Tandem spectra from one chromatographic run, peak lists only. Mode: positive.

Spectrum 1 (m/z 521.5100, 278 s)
498.494 100
507.498 35
498.987 28
478.024 15
156.979 15
410.501 14
420.865 14
328.994 14
489.664 14
389.990 13
509.501 13
445.041 13
368.988 13
470.950 13

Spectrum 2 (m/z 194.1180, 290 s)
194.120 100
135.041 40
165.027 11
133.086 10
144.981 8
98.057 7
149.001 6
100.986 6
131.000 6

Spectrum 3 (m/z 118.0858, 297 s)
118.085 100
104.922 4

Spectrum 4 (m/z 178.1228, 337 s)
178.120 100
169.106 18
84.959 13
119.053 11
149.013 11
158.970 11

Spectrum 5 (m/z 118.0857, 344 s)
118.084 100
107.005 7
113.966 6

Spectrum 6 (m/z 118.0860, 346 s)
118.086 100
107.022 11

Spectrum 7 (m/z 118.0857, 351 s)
118.086 100
98.016 11

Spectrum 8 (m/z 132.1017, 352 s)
132.104 100
86.095 72
113.961 22
112.031 12
119.003 8

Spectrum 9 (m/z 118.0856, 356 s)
118.086 100
116.001 10

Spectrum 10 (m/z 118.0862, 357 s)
118.086 100
116.023 13

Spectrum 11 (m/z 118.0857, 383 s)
118.085 100
81.619 14

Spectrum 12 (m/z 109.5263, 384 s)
87.002 100
98.014 78
99.013 59
87.021 46
87.112 39
87.041 34

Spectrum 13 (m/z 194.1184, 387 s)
194.122 100
135.044 30
149.024 20
169.980 14
150.059 13
141.002 10
190.989 10

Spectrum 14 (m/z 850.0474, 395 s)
808.008 100
809.015 31
850.044 31
512.517 19
412.382 17
139.049 15
543.959 15
675.976 15
221.945 13
243.132 13
605.845 13
129.096 12
161.002 12
435.268 12

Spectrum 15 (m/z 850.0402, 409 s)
807.997 100
848.066 12
675.986 11
809.008 10
269.127 10
185.166 9
215.048 9
266.160 9
186.125 8
319.123 8
633.763 8
793.019 8
129.099 7
425.185 7

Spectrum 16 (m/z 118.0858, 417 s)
118.086 100
98.017 3

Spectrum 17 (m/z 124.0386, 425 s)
124.040 100
113.966 18

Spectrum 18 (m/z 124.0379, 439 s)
124.040 100
90.949 5

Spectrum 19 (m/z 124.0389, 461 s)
124.039 100
109.033 6

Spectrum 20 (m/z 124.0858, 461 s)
124.084 100
84.959 27
100.030 24
88.024 19
81.067 14

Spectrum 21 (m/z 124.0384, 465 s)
124.040 100
113.965 9

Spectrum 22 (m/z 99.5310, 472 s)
87.004 100
96.009 68
83.998 56
98.017 24

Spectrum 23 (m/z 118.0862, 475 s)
118.086 100
109.527 9

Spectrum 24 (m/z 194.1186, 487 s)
194.115 100
135.042 15
120.084 10
109.073 8
169.933 6
100.991 6

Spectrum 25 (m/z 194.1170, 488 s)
194.120 100
135.045 20
102.055 14
123.106 10
191.120 10
134.882 8
119.018 8
189.047 7
181.157 5

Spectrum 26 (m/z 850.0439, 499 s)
808.002 100
850.042 22
808.991 18
611.944 10
342.050 10
176.005 9
774.155 9
471.984 9
567.361 9
178.048 8
184.073 8
355.261 8
396.023 8
154.086 8

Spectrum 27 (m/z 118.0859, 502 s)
118.086 100
96.521 15

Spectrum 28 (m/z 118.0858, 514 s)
118.086 100
105.506 7

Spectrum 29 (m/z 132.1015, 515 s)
132.102 100
86.095 37

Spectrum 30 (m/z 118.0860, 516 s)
118.087 100
96.513 7

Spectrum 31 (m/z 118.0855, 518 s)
118.085 100
118.015 7
117.002 6
116.967 5

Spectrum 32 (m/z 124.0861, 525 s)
124.087 100
107.062 5

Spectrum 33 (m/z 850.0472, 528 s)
807.998 100
850.037 31
245.935 11
675.984 10
231.123 9
337.291 9
478.193 8
733.467 8
562.325 8
848.439 8
372.950 7
229.912 7
507.226 7
618.834 7

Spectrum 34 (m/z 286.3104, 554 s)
286.311 100
264.047 12
85.094 11
220.933 11
81.032 9
188.077 9
258.250 8
151.975 7

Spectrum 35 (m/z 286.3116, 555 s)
286.312 100
237.159 14
226.939 10
168.036 9
156.009 8
229.196 8
204.895 8
262.008 8
269.134 7
283.935 7
214.939 7
261.897 7
203.123 6
265.003 6

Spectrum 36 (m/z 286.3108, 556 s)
286.309 100
177.093 15
250.176 15
267.145 14
242.985 12
216.987 12
146.998 9
268.303 9
224.054 8
284.242 6
206.025 5
236.052 5

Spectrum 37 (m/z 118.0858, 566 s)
118.085 100
79.051 5

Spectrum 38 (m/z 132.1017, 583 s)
86.095 100
132.104 55
98.987 8
87.099 6
111.019 6

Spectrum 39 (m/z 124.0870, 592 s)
124.086 100
114.959 3

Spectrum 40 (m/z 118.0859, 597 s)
118.086 100
117.018 13
117.963 10
116.972 10
118.124 6

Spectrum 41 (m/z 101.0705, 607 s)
101.069 100
98.008 39
97.009 9

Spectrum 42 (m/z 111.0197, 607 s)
97.009 100
106.014 91
88.006 54
109.017 44
96.990 26
96.009 24
78.998 21
99.011 14
100.012 12

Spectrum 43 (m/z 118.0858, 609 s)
118.086 100
117.960 11
116.973 4

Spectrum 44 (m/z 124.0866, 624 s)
124.087 100
124.039 43
123.091 21

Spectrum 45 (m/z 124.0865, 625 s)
124.086 100
107.060 5

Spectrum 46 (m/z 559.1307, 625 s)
559.130 100
373.101 6
358.662 4
262.867 3
358.064 3
356.076 3
192.961 3
264.263 3
557.455 3
285.021 3
216.931 2
355.074 2
357.070 2
508.310 2

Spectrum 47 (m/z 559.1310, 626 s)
559.129 100
371.095 5
81.031 4
373.089 3
392.301 3
375.120 3
233.067 3
101.057 3
339.828 3
299.061 2
430.346 2
372.112 2
428.329 2
393.731 2

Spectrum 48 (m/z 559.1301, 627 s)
559.132 100
301.054 4
372.099 4
373.088 4
374.098 3
556.294 3
556.981 2
434.155 2
503.801 2
505.491 2
538.787 2
529.819 2
549.833 2
355.064 2

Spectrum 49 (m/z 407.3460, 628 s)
184.073 100
398.338 60
264.275 46
185.074 24
398.843 20
349.130 20
132.999 13
152.047 12
218.077 12
386.748 12
104.108 11
356.790 11
266.151 10
372.216 10

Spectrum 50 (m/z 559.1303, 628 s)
559.127 100
373.103 4
371.105 4
299.055 4
536.970 4
420.785 3
372.109 3
225.063 3
162.909 3
435.305 3
94.072 2
223.919 2
245.056 2
268.005 2

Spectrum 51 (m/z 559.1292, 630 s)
559.130 100
357.059 5
225.047 4
372.106 4
420.028 4
499.040 4
298.085 3
432.161 3
546.083 3
331.296 3
226.020 3
285.041 3
350.244 3
553.282 3

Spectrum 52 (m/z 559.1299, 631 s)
559.133 100
375.089 6
372.094 6
373.107 5
371.115 5
87.048 5
556.421 5
151.151 4
184.069 4
225.062 4
390.854 4
557.167 4
118.921 3
351.174 3

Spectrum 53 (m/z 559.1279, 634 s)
559.130 100
310.293 6
216.098 5
411.284 5
414.729 5
264.264 4
411.899 4
434.183 4
200.921 4
262.976 4
417.801 4
518.843 4
411.320 4
433.807 4

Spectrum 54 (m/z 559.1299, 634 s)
559.129 100
421.760 6
532.451 6
373.096 5
557.097 5
396.744 5
186.085 4
520.423 4
518.741 4
84.078 4
99.079 4
136.919 4
418.287 4
533.343 4

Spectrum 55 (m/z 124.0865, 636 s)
124.085 100
109.068 7
84.043 6

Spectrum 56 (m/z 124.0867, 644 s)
124.086 100
115.965 2

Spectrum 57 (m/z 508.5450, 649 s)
508.544 100
256.265 16
435.303 7
79.052 5
244.135 5
480.233 5
257.267 4
427.802 4
440.142 4
152.082 4
323.008 4
492.545 4
434.794 3
506.569 3

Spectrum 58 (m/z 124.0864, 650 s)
124.086 100
115.964 3

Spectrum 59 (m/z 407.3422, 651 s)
184.073 100
264.271 36
265.276 18
209.032 9
397.289 9
240.125 9
362.782 9
185.028 8
95.085 7
339.170 7
339.224 7
364.957 7
291.085 6
332.222 6

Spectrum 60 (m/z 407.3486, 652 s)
184.073 100
398.343 32
264.270 23
370.315 17
185.085 13
335.272 11
109.097 11
405.267 11
97.100 10
305.241 9
399.349 9
329.042 9
233.925 8
123.116 8

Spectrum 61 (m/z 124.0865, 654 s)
124.087 100
124.039 31
123.092 29
123.055 7
124.142 4

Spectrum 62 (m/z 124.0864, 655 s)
124.086 100
108.041 3

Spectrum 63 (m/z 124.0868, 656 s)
124.086 100
124.037 20
123.091 12
124.009 3

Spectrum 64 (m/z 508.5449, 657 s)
508.547 100
256.260 6
357.272 5
334.081 4
346.774 4
337.167 4
471.369 4
436.300 3
441.802 3
267.232 3
418.193 3
257.271 3
178.999 2
296.884 2

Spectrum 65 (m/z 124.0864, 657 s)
124.086 100
107.058 5

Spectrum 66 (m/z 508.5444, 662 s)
508.544 100
340.291 8
284.293 6
301.143 4
277.157 4
409.275 4
364.275 4
201.980 3
277.096 3
506.180 3
411.996 3
339.146 3
379.100 3
281.114 3

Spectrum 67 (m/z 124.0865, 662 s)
124.087 100
84.040 3

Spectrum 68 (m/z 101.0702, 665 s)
101.070 100
100.111 22
100.508 16
100.075 13
100.340 5

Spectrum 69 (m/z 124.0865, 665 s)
124.087 100
115.968 9

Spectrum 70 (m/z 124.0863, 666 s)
124.087 100
115.962 10

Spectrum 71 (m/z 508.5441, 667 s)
508.543 100
256.260 8
284.288 5
285.292 5
137.134 4
426.757 4
135.122 4
163.016 3
506.313 3
413.302 3
447.240 3
348.848 3
472.175 3
505.651 2

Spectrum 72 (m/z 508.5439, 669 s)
508.546 100
256.263 7
284.300 7
506.791 4
398.327 4
254.146 4
421.385 3
200.199 3
362.151 3
388.181 3
285.298 3
411.970 3
257.266 2
317.722 2

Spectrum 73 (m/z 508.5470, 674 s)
508.547 100
256.259 5
495.009 4
284.295 4
202.052 4
109.029 4
436.308 4
353.266 3
505.354 3
344.814 3
101.071 3
382.958 3
448.104 3
478.335 3

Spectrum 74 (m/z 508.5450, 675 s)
508.545 100
284.300 5
193.129 5
256.263 4
279.078 4
437.659 4
500.324 4
413.912 4
184.071 3
472.342 3
96.087 3
333.003 3
506.838 3
506.201 3

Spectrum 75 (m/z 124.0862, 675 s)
124.085 100
107.069 3

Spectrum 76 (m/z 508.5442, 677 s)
508.547 100
256.265 11
289.003 6
80.051 5
284.289 5
313.281 5
505.326 5
505.834 4
328.087 4
503.395 4
164.921 4
266.011 4
352.994 4
158.992 4

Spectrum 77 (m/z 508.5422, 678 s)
508.545 100
284.301 6
322.144 4
142.022 4
468.407 4
256.264 4
324.975 4
339.286 4
266.040 3
126.121 3
376.375 3
481.265 3
361.258 3
221.200 3

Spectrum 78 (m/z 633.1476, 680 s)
633.150 100
373.097 9
299.069 5
225.040 4
356.074 4
372.101 3
357.069 3
361.027 2
289.018 2
167.057 2
374.075 2
416.264 2
447.116 2
389.108 2

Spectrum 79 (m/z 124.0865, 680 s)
124.086 100
83.059 4

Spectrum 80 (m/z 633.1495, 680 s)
633.149 100
223.063 3
373.100 3
357.062 3
226.044 2
224.058 2
447.119 2
371.106 2
355.064 2
372.111 2
472.191 2
629.544 2
348.266 1
625.450 1

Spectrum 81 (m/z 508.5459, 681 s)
508.545 100
256.265 13
505.344 5
284.294 5
245.077 4
163.037 3
285.302 3
253.943 3
174.064 2
99.117 2
242.281 2
343.792 2
184.073 2
301.207 2

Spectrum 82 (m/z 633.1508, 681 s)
633.149 100
373.097 5
223.062 2
299.063 2
447.119 2
357.072 1
372.102 1
371.102 1
225.060 1
175.134 1
356.075 1
286.998 1
374.094 1
629.532 1

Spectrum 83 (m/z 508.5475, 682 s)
508.544 100
256.266 13
398.345 7
284.305 6
235.732 5
142.016 4
197.009 4
321.136 4
339.218 4
235.969 4
229.068 4
505.347 4
505.393 4
197.948 4

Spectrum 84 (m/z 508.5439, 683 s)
508.547 100
256.267 20
226.948 4
506.572 3
125.094 3
173.138 3
284.293 3
495.348 3
95.085 3
141.162 3
355.745 3
506.678 3
330.328 2
182.870 2

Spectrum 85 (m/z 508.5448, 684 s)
508.544 100
256.267 11
470.660 4
149.038 4
492.552 4
284.295 4
200.944 3
319.223 3
217.023 3
115.965 3
288.004 3
354.156 3
283.320 3
409.195 3

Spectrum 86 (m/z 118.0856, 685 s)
118.085 100
112.955 16

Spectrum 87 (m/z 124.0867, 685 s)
124.086 100
123.091 15
124.040 13
123.055 5
122.964 5

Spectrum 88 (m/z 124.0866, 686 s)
124.085 100
107.063 5

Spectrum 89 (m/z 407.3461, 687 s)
184.072 100
264.269 44
398.846 15
265.270 9
321.266 7
329.910 7
86.095 7
386.007 7
398.340 7
397.229 6
98.103 6
211.080 6
387.002 6
321.204 5

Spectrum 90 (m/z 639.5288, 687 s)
639.531 100
637.151 21
500.895 9
636.140 8
251.115 7
475.956 6
636.172 6
393.218 6
184.886 5
603.581 5
157.101 5
300.889 4
619.169 4
431.450 4

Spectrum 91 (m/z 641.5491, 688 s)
639.535 100
641.550 89
333.979 7
528.894 7
496.347 6
502.321 6
184.892 6
276.956 6
184.072 5
351.294 5
482.434 5
108.085 5
177.124 5
304.250 5

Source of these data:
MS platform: maXis
This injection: run type: blank
Data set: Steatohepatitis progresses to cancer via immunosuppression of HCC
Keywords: HCC, NAFLD, NASH
